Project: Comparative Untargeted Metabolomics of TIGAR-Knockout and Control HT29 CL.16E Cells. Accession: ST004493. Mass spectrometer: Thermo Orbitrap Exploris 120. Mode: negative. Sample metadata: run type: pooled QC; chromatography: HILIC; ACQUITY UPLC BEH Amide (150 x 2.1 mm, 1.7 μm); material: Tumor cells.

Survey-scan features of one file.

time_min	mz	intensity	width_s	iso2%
6.03	216.9285	4.3e5	4	-
6.03	198.9833	4.1e5	5	-
6.04	196.8949	2.7e6	3	-
6.04	194.9465	1.7e6	4	-
6.04	120.0316	1.2e6	1	-
6.04	274.8723	1.2e6	3	-
6.04	272.8834	1.2e6	3	-
6.04	294.8804	1.1e6	4	-
6.04	85.0295	7.9e5	14	-
6.04	93.0207	7.4e5	1	-
6.04	195.9058	7.4e5	3	-
6.04	372.8572	5.5e5	3	-
6.04	418.0056	5.2e5	3	-
6.04	254.9133	2.7e6	3	-
6.04	314.8799	2.0e6	3	7
6.04	296.8695	1.7e6	3	-
6.04	374.8459	1.1e6	3	-
6.04	334.8798	7.8e5	3	-
6.05	96.9601	1.7e6	1	-
6.05	402.0106	2.1e6	3	-
6.06	549.9399	1.7e6	2	16
6.06	312.4637	1.1e6	3	-
6.06	723.9113	9.2e5	2	-
6.06	569.5513	8.1e5	2	-
6.06	647.9169	7.1e5	2	-
6.06	562.9064	6.1e5	4	-
6.06	565.9557	5.2e5	2	-
6.06	587.9389	4.2e5	1	-
6.07	576.9462	2.1e6	2	-
6.07	781.4559	1.7e6	2	-
6.07	792.4411	1.1e6	2	-
6.07	543.9348	1.1e6	2	14
6.07	558.9107	8.0e5	2	-
6.07	538.9476	6.9e5	2	-
6.07	535.9469	5.9e5	2	-
6.07	623.9459	5.6e5	3	-
6.07	559.9085	4.8e5	3	-
6.07	284.9782	3.5e6	4	-
6.07	573.9635	2.0e6	3	15
6.07	212.0751	9.9e5	256	-
6.07	872.9890	7.3e5	2	-
6.07	1034.9533	7.2e5	2	24
6.07	264.9762	6.2e5	3	-
6.07	587.9783	6.0e5	2	-
6.07	543.4340	5.4e5	2	-
6.07	278.9508	4.7e5	6	-
6.08	619.4906	2.0e6	2	-
6.08	809.0008	2.0e6	3	21
6.08	122.9851	1.4e6	1	-
6.08	992.0657	1.0e6	3	-
6.08	668.4792	7.0e5	2	-
6.08	466.0019	6.8e5	3	-
6.08	787.0315	6.7e5	3	-
6.08	733.0049	5.7e5	2	-
6.08	883.9744	4.9e5	2	-
6.08	727.0026	4.8e5	3	-
6.08	760.0129	4.3e5	2	-
6.08	964.5210	4.0e5	3	-
6.08	711.5253	8.4e5	3	-
6.08	355.0078	6.9e5	3	-
6.09	872.1203	2.8e6	3	9
6.09	700.0394	1.2e6	3	-
6.09	791.5722	1.2e6	2	-
6.09	802.5574	1.2e6	2	-
6.09	883.1050	6.4e5	2	-
6.09	894.5910	4.7e5	2	-
6.09	741.9759	4.5e5	3	-
6.09	974.6361	4.4e5	2	-
6.09	115.0036	4.1e5	3	-
6.09	794.2106	4.0e5	4	-
6.09	76.5621	4.0e5	2	-
6.09	485.1487	3.9e5	5	-
6.09	851.5449	3.9e5	3	-
6.10	445.0908	3.3e6	4	-
6.10	122.9853	2.9e6	5	-
6.10	306.0511	2.6e6	5	-
6.10	120.0316	1.3e6	2	-
6.10	710.1559	8.8e5	3	-
6.10	152.0118	7.8e5	4	-
6.10	792.0738	5.6e5	3	-
6.10	985.6238	4.9e5	2	-
6.10	278.8717	4.7e5	4	-
6.10	904.7071	4.6e5	3	-
6.10	893.2207	3.9e5	3	-
6.10	95.9617	1.4e6	4	-
6.10	914.3227	1.4e6	4	-
6.10	774.2626	1.4e6	3	-
6.10	904.2061	8.8e5	2	-
6.10	618.6228	7.3e5	3	-
6.10	489.1172	7.2e5	4	-
6.10	594.1964	6.7e5	4	-
6.10	801.6888	5.8e5	2	-
6.10	812.6748	5.3e5	3	-
6.10	957.3273	5.1e5	3	-
6.10	995.7397	4.1e5	2	-
6.11	463.1014	2.2e6	6	-
6.11	365.1243	2.0e6	5	-
6.11	228.0642	1.6e6	5	-
6.11	829.2338	1.6e6	5	-
6.11	461.1124	8.4e5	5	-
